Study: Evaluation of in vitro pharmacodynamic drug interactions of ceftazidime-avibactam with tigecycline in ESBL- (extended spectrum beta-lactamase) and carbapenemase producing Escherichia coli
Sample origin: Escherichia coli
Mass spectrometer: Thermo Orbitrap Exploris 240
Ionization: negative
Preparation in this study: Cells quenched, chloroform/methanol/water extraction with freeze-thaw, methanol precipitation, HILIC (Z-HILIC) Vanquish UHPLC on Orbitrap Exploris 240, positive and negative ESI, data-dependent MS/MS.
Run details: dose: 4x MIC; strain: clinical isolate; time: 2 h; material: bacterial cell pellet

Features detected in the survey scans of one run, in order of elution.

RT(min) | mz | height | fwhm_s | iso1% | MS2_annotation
0.82 | 719.486 | 4.5e7 | 6 | 41 | PG 32:1, C38H73O10P [M-H]-
0.82 | 747.518 | 4.1e7 | 6 | 44 | PG 34:1, C40H77O10P [M-H]-
0.82 | 745.502 | 1.9e7 | 6 | 47 | PG 34:2, C40H75O10P [M-H]-
0.82 | 693.471 | 3.9e6 | 6 | 44 |
0.82 | 733.502 | 3.4e6 | 6 | 46 | PG 33:1, C39H75O10P [M-H]-
0.82 | 691.455 | 2.4e6 | 5 | 34 | PG 30:1, C36H69O10P [M-H]-
0.83 | 199.170 | 1.5e7 | 4 | 11 |
0.84 | 60.017 | 3.5e6 | 9 | - |
0.84 | 197.155 | 3.1e6 | 4 | 13 | C12H21O2-
0.85 | 185.155 | 4.6e6 | 4 | 17 |
0.86 | 171.139 | 1.2e7 | 3 | 10 | C10H19O2-
0.86 | 73.030 | 5.2e6 | 6 | - |
0.88 | 714.507 | 1.0e7 | 10 | 44 | PE 34:2, C39H74NO8P [M-H]-
0.88 | 293.176 | 9.6e6 | 3 | 17 |
0.88 | 716.523 | 9.5e6 | 11 | 45 | PE 34:1, C39H76NO8P [M-H]-
0.88 | 742.539 | 3.9e6 | 10 | 51 |
0.89 | 688.492 | 2.2e7 | 11 | 43 |
0.89 | 509.289 | 5.0e6 | 3 | 27 |
0.89 | 158.127 | 2.7e6 | 3 | - |
0.89 | 481.257 | 2.5e6 | 3 | 25 |
0.89 | 143.108 | 2.4e6 | 3 | - |
0.90 | 452.279 | 6.9e6 | 2 | 19 | LPE 16:0, C21H44NO7P [M-H]-
0.90 | 478.294 | 6.5e6 | 2 | 23 | LPE 18:1, C23H46NO7P [M-H]-
0.90 | 450.263 | 5.9e6 | 2 | 25 | LPE 16:1, C21H42NO7P [M-H]-
0.90 | 253.145 | 3.0e6 | 3 | 14 |
0.91 | 662.477 | 2.5e6 | 10 | 43 | PE 30:0, C35H70NO8P [M-H]-
0.98 | 60.017 | 2.8e6 | 3 | - |
1.03 | 60.017 | 2.7e6 | 2 | 3 |
1.12 | 60.017 | 2.8e6 | 4 | 3 |
1.16 | 60.017 | 2.7e6 | 2 | 3 |
1.22 | 60.017 | 2.6e6 | 2 | - |
1.23 | 61.988 | 3.5e6 | 4 | - |
1.24 | 111.020 | 1.0e7 | 4 | - |
1.24 | 106.041 | 9.4e6 | 2 | - | C5H4N3-
1.25 | 157.124 | 6.4e6 | 6 | 10 |
1.27 | 61.988 | 7.0e6 | 4 | - |
1.28 | 106.041 | 1.8e7 | 2 | - | C5H4N3-
1.28 | 83.025 | 4.1e6 | 4 | - | C3H3N2O-
1.30 | 111.020 | 1.2e7 | 3 | - |
1.30 | 155.002 | 2.4e6 | 18 | - |
1.31 | 61.988 | 7.6e6 | 4 | - |
1.31 | 65.015 | 3.4e6 | 6 | - |
1.32 | 106.041 | 2.4e7 | 6 | - | C5H4N3-
1.33 | 111.020 | 1.2e7 | 5 | - |
1.33 | 339.200 | 2.3e6 | 13 | 21 |
1.34 | 83.025 | 6.2e6 | 4 | - | C3H3N2O-
1.36 | 106.041 | 6.8e7 | 4 | 5 | C5H4N3-
1.36 | 83.025 | 1.1e7 | 5 | - | C3H3N2O-
1.36 | 65.015 | 7.2e6 | 3 | - |
1.36 | 107.036 | 5.8e6 | 4 | - |
1.36 | 145.052 | 4.2e6 | 3 | - | C7H5N4-
1.37 | 325.185 | 4.0e6 | 11 | 18 | C18H29O3S-
1.37 | 143.108 | 3.3e6 | 4 | 7 |
1.38 | 111.020 | 1.1e7 | 7 | - |
1.38 | 311.169 | 5.0e6 | 12 | 18 | C17H27O3S-
1.38 | 116.929 | 2.3e6 | 20 | - |
1.41 | 106.041 | 4.2e7 | 4 | - | C5H4N3-
1.45 | 293.176 | 2.7e7 | 6 | 17 | C17H25O4-
1.46 | 106.041 | 4.3e7 | 7 | - | C5H4N3-
1.46 | 83.025 | 7.1e6 | 4 | - | C3H3N2O-
1.48 | 129.092 | 3.5e6 | 4 | 8 |
1.48 | 73.030 | 3.2e6 | 21 | - |
1.49 | 131.036 | 2.4e6 | 3 | - | C6H3N4-
1.50 | 107.036 | 6.4e6 | 6 | - |
1.50 | 107.045 | 3.0e6 | 7 | - |
1.50 | 92.026 | 2.8e6 | 6 | - | C4H2N3-
1.50 | 145.052 | 2.7e6 | 4 | - |
1.52 | 60.017 | 3.0e6 | 11 | - |
1.53 | 65.015 | 1.5e7 | 7 | - |
1.53 | 145.052 | 3.5e6 | 2 | - |
1.54 | 213.090 | 3.1e6 | 3 | - |
1.54 | 172.063 | 2.9e6 | 3 | 8 | C8H6N5-
1.54 | 186.079 | 2.5e6 | 5 | 11 | C9H8N5-
1.54 | 171.068 | 2.5e6 | 3 | 9 |
1.55 | 747.518 | 2.7e7 | 6 | 42 | PG 34:1, C40H77O10P [M-H]-
1.55 | 719.486 | 2.6e7 | 5 | 41 | PG 32:1, C38H73O10P [M-H]-
1.55 | 773.533 | 8.7e6 | 6 | 44 | PG 36:2, C42H79O10P [M-H]-
1.55 | 745.502 | 8.4e6 | 6 | 47 | PG 34:2, C40H75O10P [M-H]-
1.55 | 733.502 | 2.3e6 | 5 | 46 | PG 33:1, C39H75O10P [M-H]-
1.56 | 61.988 | 8.8e6 | 9 | - |
1.56 | 253.145 | 5.1e6 | 4 | 13 |
1.56 | 693.471 | 2.6e6 | 5 | 45 |
1.57 | 688.492 | 3.5e7 | 3 | 39 |
1.57 | 716.523 | 1.7e7 | 2 | 42 | PE 34:1, C39H76NO8P [M-H]-
1.57 | 714.507 | 1.1e7 | 3 | 42 | PE 34:2, C39H74NO8P [M-H]-
1.57 | 742.539 | 5.2e6 | 3 | 46 |
1.57 | 115.077 | 4.9e6 | 3 | 6 |
1.57 | 662.477 | 4.9e6 | 3 | 37 | PE 30:0, C35H70NO8P [M-H]-
1.57 | 702.507 | 4.5e6 | 2 | 43 | PE 33:1, C38H74NO8P [M-H]-
1.57 | 165.023 | 4.4e6 | 2 | - | C5H9O4S-
1.57 | 112.986 | 2.4e6 | 2 | - |
1.57 | 686.476 | 2.3e6 | 3 | 48 |
1.58 | 106.041 | 5.6e7 | 2 | - | C5H4N3-
1.58 | 265.075 | 2.2e7 | 3 | 8 | C10H17O6S-
1.58 | 509.289 | 1.2e7 | 2 | 22 |
1.58 | 483.273 | 7.3e6 | 2 | 23 | LPG 16:0, C22H45O9P [M-H]-
1.58 | 171.103 | 7.2e6 | 2 | 10 | C9H15O3-
1.58 | 481.257 | 6.9e6 | 2 | 22 | LPG 16:1, C22H43O9P [M-H]-
1.58 | 129.056 | 5.0e6 | 2 | - |
1.58 | 114.936 | 4.8e6 | 2 | - |
1.58 | 242.176 | 3.8e6 | 2 | 13 | C13H24NO3-
1.58 | 196.011 | 2.9e6 | 3 | - |
1.58 | 125.036 | 2.5e6 | 2 | - |
1.59 | 478.294 | 9.5e6 | 4 | 22 | LPE 18:1, C23H46NO7P [M-H]-
1.59 | 165.056 | 8.7e6 | 3 | - |
1.59 | 73.030 | 3.7e6 | 6 | - |
1.59 | 60.017 | 2.7e6 | 3 | - |
1.60 | 452.279 | 7.7e6 | 6 | 21 | LPE 16:0, C21H44NO7P [M-H]-
1.60 | 450.263 | 6.7e6 | 4 | 22 | LPE 16:1, C21H42NO7P [M-H]-
1.61 | 61.018 | 2.3e6 | 13 | - |
1.65 | 249.136 | 4.8e6 | 3 | 13 |
1.65 | 65.015 | 3.6e6 | 6 | - |
1.66 | 111.020 | 9.7e6 | 4 | - |
1.67 | 165.056 | 8.4e6 | 5 | 9 |
1.68 | 73.030 | 8.3e6 | 5 | - |
1.69 | 73.030 | 1.3e7 | 5 | - |
1.69 | 129.056 | 4.1e6 | 6 | 6 |
1.71 | 111.020 | 6.3e7 | 5 | 4 |
1.71 | 61.988 | 4.9e6 | 4 | - |
1.71 | 60.017 | 2.9e6 | 16 | - |
1.75 | 73.030 | 1.3e7 | 9 | - |
1.75 | 61.988 | 3.1e6 | 4 | - |
1.80 | 106.041 | 3.1e6 | 2 | 5 | C5H4N3-
1.91 | 61.988 | 3.0e6 | 6 | - |
1.92 | 106.041 | 3.5e6 | 3 | 5 | C5H4N3-
1.94 | 61.988 | 3.0e6 | 4 | - |
1.99 | 60.017 | 2.9e6 | 13 | 2 |
2.09 | 61.988 | 3.4e6 | 3 | - |
2.14 | 61.988 | 3.3e6 | 3 | - |
2.16 | 61.988 | 3.4e6 | 3 | - |
2.21 | 60.017 | 2.8e6 | 8 | 3 |
2.25 | 61.988 | 3.5e6 | 2 | - |
2.30 | 61.988 | 3.7e6 | 12 | - |
2.30 | 60.017 | 2.7e6 | 12 | - |
2.31 | 106.041 | 3.5e6 | 4 | 5 | C5H4N3-
2.38 | 60.017 | 2.6e6 | 3 | - |
2.48 | 60.017 | 2.6e6 | 2 | 2 |
2.49 | 61.988 | 3.3e6 | 8 | - |
2.56 | 61.988 | 3.3e6 | 3 | - |
2.60 | 60.017 | 2.7e6 | 6 | 2 |
2.63 | 106.041 | 3.3e6 | 2 | 5 | C5H4N3-
2.64 | 60.017 | 2.6e6 | 4 | - |
2.65 | 61.988 | 3.3e6 | 3 | - |
2.67 | 135.031 | 2.4e6 | 3 | - | C5H3N4O-
2.74 | 60.017 | 2.9e6 | 10 | - |
2.75 | 135.031 | 9.9e6 | 7 | 5 | C5H3N4O-
2.76 | 306.058 | 4.5e6 | 9 | 9 |
2.76 | 61.988 | 3.9e6 | 11 | - |
2.76 | 279.039 | 3.0e6 | 9 | 9 |
2.76 | 243.062 | 3.0e6 | 8 | 9 |
2.80 | 135.031 | 1.0e7 | 6 | 5 | C5H3N4O-
2.83 | 60.017 | 2.6e6 | 3 | - |
2.84 | 61.988 | 3.7e6 | 10 | - |
3.00 | 61.988 | 3.7e6 | 4 | - |
3.03 | 61.988 | 3.8e6 | 3 | - |
3.06 | 61.988 | 4.5e6 | 3 | - |
3.07 | 60.017 | 2.6e6 | 3 | 3 |
3.08 | 61.988 | 4.9e6 | 3 | - |
3.10 | 61.988 | 6.2e6 | 2 | - |
3.15 | 61.988 | 8.1e6 | 5 | 0 |
3.17 | 209.949 | 3.3e6 | 8 | 0 |
3.18 | 60.017 | 2.8e6 | 13 | - |
3.20 | 61.988 | 8.2e6 | 13 | - |
3.29 | 60.017 | 2.6e6 | 3 | 2 |
3.35 | 60.017 | 2.7e6 | 10 | 2 |
3.39 | 60.017 | 2.6e6 | 3 | 2 |
3.45 | 61.988 | 3.7e6 | 3 | - |
3.46 | 61.988 | 3.7e6 | 7 | - |
3.46 | 60.017 | 2.6e6 | 2 | 3 |
3.55 | 61.988 | 3.7e6 | 3 | - |
3.63 | 61.988 | 4.0e6 | 6 | - |
3.68 | 61.988 | 4.0e6 | 3 | - |
3.69 | 60.017 | 2.6e6 | 4 | 3 |
3.76 | 60.017 | 2.9e6 | 7 | - |
3.77 | 61.988 | 4.0e6 | 3 | - |
3.78 | 61.988 | 4.1e6 | 2 | - |
3.78 | 60.017 | 2.7e6 | 2 | - |
3.81 | 151.026 | 1.4e7 | 18 | 6 |
3.81 | 61.988 | 4.2e6 | 6 | - |
3.84 | 60.017 | 2.7e6 | 3 | 3 |
3.86 | 60.017 | 2.7e6 | 5 | 3 |
3.90 | 61.988 | 3.9e6 | 8 | - |
3.93 | 61.988 | 4.0e6 | 3 | - |
3.94 | 61.988 | 3.7e6 | 3 | - |
3.94 | 60.017 | 2.6e6 | 3 | - |
3.99 | 61.988 | 3.7e6 | 4 | - |
4.07 | 61.988 | 3.7e6 | 11 | - |
4.12 | 60.017 | 2.7e6 | 2 | 2 |
4.14 | 170.092 | 2.5e6 | 14 | - |
4.18 | 60.017 | 2.7e6 | 2 | - |
4.20 | 61.988 | 3.8e6 | 3 | - |
4.21 | 60.017 | 2.7e6 | 6 | - |
4.22 | 61.988 | 3.7e6 | 6 | - |
4.29 | 60.017 | 2.6e6 | 3 | 2 |
4.34 | 61.988 | 3.8e6 | 5 | - |
4.36 | 60.017 | 2.8e6 | 8 | - |
4.36 | 106.041 | 2.5e6 | 3 | 4 | C5H4N3-
4.39 | 267.074 | 7.6e6 | 13 | 10 |
4.40 | 61.988 | 3.8e6 | 5 | - |
4.42 | 60.017 | 2.7e6 | 2 | - |
4.44 | 60.017 | 2.7e6 | 3 | - |
4.51 | 61.988 | 3.6e6 | 3 | - |
4.55 | 60.017 | 2.7e6 | 3 | - |
4.59 | 60.017 | 2.7e6 | 3 | 2 |
4.60 | 61.988 | 4.1e6 | 4 | - |
4.63 | 61.988 | 4.1e6 | 3 | - |
4.66 | 61.988 | 4.3e6 | 5 | - |
4.72 | 61.988 | 4.5e6 | 8 | - |
4.83 | 60.017 | 2.8e6 | 8 | 2 |
4.87 | 150.042 | 2.8e6 | 9 | 5 |
4.88 | 60.017 | 2.9e6 | 2 | - |
4.91 | 61.988 | 6.8e6 | 3 | - |
4.91 | 146.966 | 2.6e6 | 6 | - |
4.93 | 61.988 | 6.5e6 | 3 | - |
4.93 | 60.017 | 2.9e6 | 5 | - |
4.94 | 137.105 | 3.0e6 | 17 | - |
4.95 | 164.072 | 4.9e6 | 7 | 9 | C9H11NO2 [M-H]-
4.96 | 170.092 | 4.4e7 | 13 | 0 |
4.96 | 60.017 | 2.8e6 | 3 | - |
4.98 | 61.988 | 7.7e6 | 5 | - |
4.99 | 146.966 | 3.3e6 | 5 | - |
4.99 | 61.018 | 2.3e6 | 10 | - |
5.01 | 137.105 | 4.3e6 | 4 | - |
5.02 | 61.988 | 6.3e6 | 3 | - |
5.03 | 61.988 | 6.1e6 | 3 | - |
5.03 | 60.017 | 2.8e6 | 3 | - |
5.05 | 61.988 | 6.3e6 | 3 | - |
5.06 | 137.105 | 6.6e6 | 4 | - |
5.06 | 60.017 | 2.8e6 | 3 | - |
5.12 | 61.988 | 5.6e6 | 4 | - |
5.14 | 61.988 | 5.6e6 | 3 | - |
5.14 | 146.966 | 2.6e6 | 4 | - |
5.16 | 130.087 | 4.6e6 | 6 | - |
5.16 | 60.017 | 2.9e6 | 6 | 3 |
5.19 | 61.988 | 6.0e6 | 4 | - |
5.22 | 60.017 | 2.7e6 | 2 | 3 |
5.23 | 137.105 | 1.9e7 | 4 | - |
5.23 | 130.087 | 6.4e6 | 5 | 7 |
5.23 | 146.966 | 2.9e6 | 6 | - |
5.24 | 61.988 | 6.2e6 | 7 | - |
5.26 | 61.988 | 6.0e6 | 4 | - |
5.27 | 137.105 | 1.9e7 | 6 | 0 |
5.30 | 60.017 | 2.8e6 | 7 | - |
5.35 | 60.017 | 2.7e6 | 3 | - |
5.36 | 61.988 | 5.4e6 | 6 | - |
5.43 | 60.017 | 2.7e6 | 4 | - |
5.45 | 61.988 | 5.0e6 | 6 | - |
5.48 | 61.988 | 5.1e6 | 2 | - |
5.50 | 60.017 | 2.8e6 | 8 | - |
5.55 | 61.988 | 5.4e6 | 6 | - |
5.57 | 60.017 | 2.6e6 | 3 | 2 |
5.59 | 137.105 | 9.5e6 | 8 | - |
5.60 | 60.017 | 2.7e6 | 6 | - |
5.61 | 61.988 | 5.8e6 | 7 | - |
5.62 | 60.017 | 2.7e6 | 4 | - |
5.62 | 146.966 | 2.7e6 | 9 | - |
5.65 | 61.988 | 6.0e6 | 3 | - |
5.66 | 60.017 | 2.8e6 | 3 | - |
5.67 | 61.988 | 6.1e6 | 9 | - |
5.68 | 137.105 | 1.7e7 | 6 | 0 |
5.68 | 130.088 | 2.8e6 | 9 | 7 |
5.68 | 146.966 | 2.8e6 | 4 | - |
5.73 | 137.105 | 1.5e7 | 6 | - |
5.74 | 130.088 | 2.5e6 | 7 | - |
5.77 | 60.017 | 2.8e6 | 4 | - |
5.80 | 60.017 | 2.8e6 | 3 | - |
5.81 | 61.988 | 5.7e6 | 5 | - |
5.84 | 296.074 | 9.2e6 | 9 | 8 |
5.85 | 269.055 | 2.7e6 | 9 | 8 | C8H14ClN2O6-
5.88 | 61.988 | 4.6e6 | 4 | - |
5.91 | 60.017 | 2.8e6 | 10 | 2 |
5.94 | 61.988 | 4.1e6 | 3 | - |
5.99 | 60.017 | 2.6e6 | 2 | - |
6.02 | 61.988 | 4.0e6 | 2 | - |
6.03 | 60.017 | 2.6e6 | 3 | 2 |
6.05 | 61.988 | 5.1e6 | 3 | - |
6.08 | 61.988 | 6.0e6 | 11 | - |
6.11 | 146.966 | 2.5e6 | 3 | - |
6.14 | 60.017 | 2.7e6 | 2 | - |
6.15 | 214.783 | 3.4e6 | 6 | 4 |
6.16 | 60.017 | 2.8e6 | 3 | - |
6.17 | 154.058 | 5.1e6 | 3 | - |
6.20 | 282.085 | 3.1e6 | 7 | 9 |
6.20 | 60.017 | 2.8e6 | 9 | - |
6.23 | 170.833 | 3.3e6 | 7 | - |
6.23 | 60.017 | 2.8e6 | 3 | - |
6.24 | 168.836 | 2.4e6 | 4 | - |
6.26 | 154.058 | 9.5e6 | 10 | - |
6.26 | 61.988 | 7.0e6 | 3 | - |
6.26 | 146.966 | 3.7e6 | 10 | - |
6.30 | 170.833 | 4.6e6 | 4 | - |
6.34 | 61.988 | 5.6e6 | 3 | - |
6.35 | 170.833 | 5.9e6 | 3 | - |
6.35 | 168.836 | 3.8e6 | 7 | - |
6.36 | 61.988 | 6.4e6 | 7 | - |
6.40 | 60.017 | 2.7e6 | 3 | - |
6.42 | 60.017 | 2.7e6 | 3 | - |
6.43 | 170.833 | 7.1e6 | 6 | - |
6.45 | 60.017 | 2.7e6 | 2 | 2 |
6.46 | 168.836 | 4.6e6 | 9 | - |
6.50 | 60.017 | 2.7e6 | 4 | - |
6.51 | 172.830 | 3.6e6 | 27 | 10 |
6.52 | 60.017 | 2.7e6 | 11 | - |
6.57 | 61.988 | 4.0e6 | 4 | - |
6.65 | 60.017 | 2.7e6 | 6 | - |
6.71 | 61.988 | 4.8e6 | 8 | - |
6.77 | 61.988 | 4.8e6 | 6 | - |
6.79 | 60.017 | 2.6e6 | 6 | 2 |
6.80 | 61.988 | 5.0e6 | 3 | - |
6.80 | 60.017 | 2.7e6 | 6 | 2 |
6.82 | 121.089 | 8.2e6 | 4 | - |
6.83 | 60.017 | 2.5e6 | 3 | 2 |
6.85 | 116.072 | 2.8e6 | 3 | - |
6.85 | 60.017 | 2.7e6 | 3 | - |
6.85 | 165.019 | 2.4e6 | 3 | 8 | C8H5O4-
6.87 | 60.017 | 2.5e6 | 2 | - |
6.88 | 61.988 | 5.3e6 | 4 | - |
6.91 | 121.089 | 1.1e7 | 3 | 0 |
6.92 | 61.988 | 5.4e6 | 4 | - |
6.92 | 116.072 | 3.6e6 | 5 | 6 |
6.92 | 60.017 | 2.7e6 | 6 | - |
6.94 | 121.089 | 1.1e7 | 6 | 0 |
6.94 | 116.072 | 3.5e6 | 10 | 6 |
6.94 | 60.017 | 2.5e6 | 5 | - |
7.01 | 61.988 | 5.0e6 | 4 | - |
7.06 | 170.833 | 5.0e6 | 3 | - |
7.06 | 168.836 | 3.2e6 | 3 | - |
7.10 | 170.833 | 6.4e6 | 2 | - |
7.10 | 168.836 | 4.1e6 | 2 | - |
7.10 | 121.089 | 2.3e6 | 4 | - |
7.11 | 119.073 | 2.4e6 | 4 | - |
7.13 | 141.017 | 2.6e6 | 9 | - |
7.14 | 119.073 | 3.0e6 | 2 | - |
7.16 | 61.988 | 6.4e6 | 6 | - |
7.18 | 170.833 | 8.2e6 | 5 | - |
7.18 | 61.988 | 6.9e6 | 4 | - |
7.18 | 168.836 | 5.2e6 | 5 | - |
7.21 | 60.017 | 2.8e6 | 5 | - |
7.21 | 141.017 | 2.7e6 | 9 | 5 |
7.22 | 114.056 | 3.1e6 | 6 | 5 | C5H8NO2-
7.23 | 61.988 | 6.7e6 | 12 | - |
7.23 | 201.026 | 2.7e6 | 18 | 11 |
7.24 | 170.833 | 1.5e7 | 4 | 5 |
7.24 | 119.073 | 3.9e6 | 5 | - |
7.25 | 168.836 | 1.0e7 | 4 | - |
7.25 | 195.811 | 4.1e6 | 3 | 2 |
7.28 | 197.808 | 5.1e6 | 4 | 2 |
7.29 | 170.833 | 2.8e7 | 3 | 5 |
7.31 | 168.836 | 1.9e7 | 4 | - |
7.31 | 174.829 | 5.3e6 | 7 | - |
7.32 | 163.840 | 7.2e6 | 4 | - |
7.32 | 165.838 | 7.1e6 | 4 | - |
7.32 | 60.017 | 2.7e6 | 9 | - |
7.33 | 155.911 | 5.8e6 | 7 | 13 |
7.33 | 162.843 | 4.8e6 | 5 | - |
7.33 | 164.840 | 3.9e6 | 2 | - |
7.33 | 182.930 | 3.8e6 | 6 | 13 |
7.34 | 128.892 | 3.2e6 | 2 | - |
7.39 | 128.892 | 3.2e6 | 6 | 13 |
7.42 | 128.892 | 3.0e6 | 3 | - |
7.44 | 168.836 | 4.9e6 | 3 | - |
7.48 | 168.836 | 5.7e6 | 4 | - |
7.52 | 128.035 | 6.1e6 | 3 | 8 |
7.53 | 186.087 | 1.4e7 | 8 | 3 |
7.53 | 170.833 | 9.1e6 | 7 | 5 |
7.54 | 128.036 | 9.0e6 | 3 | 6 |
7.54 | 61.988 | 4.8e6 | 14 | - |
7.56 | 128.035 | 9.4e6 | 4 | 5 |
7.56 | 229.083 | 2.8e6 | 5 | 8 |
7.60 | 128.892 | 2.7e6 | 4 | - |
7.62 | 208.935 | 3.0e6 | 22 | - |
7.63 | 168.836 | 7.3e6 | 4 | - |
7.65 | 160.842 | 5.6e6 | 24 | - |
7.67 | 170.833 | 1.6e7 | 4 | 4 |
7.67 | 168.836 | 1.0e7 | 4 | - |
7.67 | 162.839 | 6.3e6 | 12 | - |
7.67 | 156.044 | 3.0e6 | 6 | 4 |
7.68 | 182.930 | 9.6e6 | 5 | 12 |
7.68 | 209.949 | 5.6e6 | 5 | 11 |
7.71 | 155.911 | 6.5e6 | 9 | 13 |
7.71 | 60.017 | 2.5e6 | 6 | - |
7.77 | 128.892 | 2.6e6 | 6 | - |
7.81 | 61.988 | 3.8e6 | 3 | - |
7.81 | 117.019 | 3.4e6 | 2 | - | C4H5O4-
7.81 | 128.035 | 2.5e6 | 4 | - | C5H6NO3-
7.84 | 61.988 | 6.7e6 | 3 | - |
7.84 | 128.035 | 2.7e6 | 2 | 5 | C5H6NO3-
7.87 | 61.988 | 7.2e6 | 2 | - |
7.89 | 61.988 | 7.7e6 | 3 | - |
7.89 | 117.019 | 7.2e6 | 9 | 4 |
7.93 | 61.988 | 6.8e6 | 7 | - |
7.93 | 170.833 | 3.7e6 | 5 | - |
7.97 | 170.833 | 8.9e6 | 3 | 4 |
7.97 | 128.892 | 2.5e6 | 8 | - |
7.98 | 155.911 | 6.8e6 | 4 | 13 |
7.98 | 168.836 | 6.5e6 | 4 | - |
7.98 | 165.838 | 3.1e6 | 5 | - |
7.98 | 163.841 | 2.9e6 | 6 | - |
7.99 | 182.930 | 1.2e7 | 4 | 12 |
7.99 | 162.839 | 4.8e6 | 6 | - |
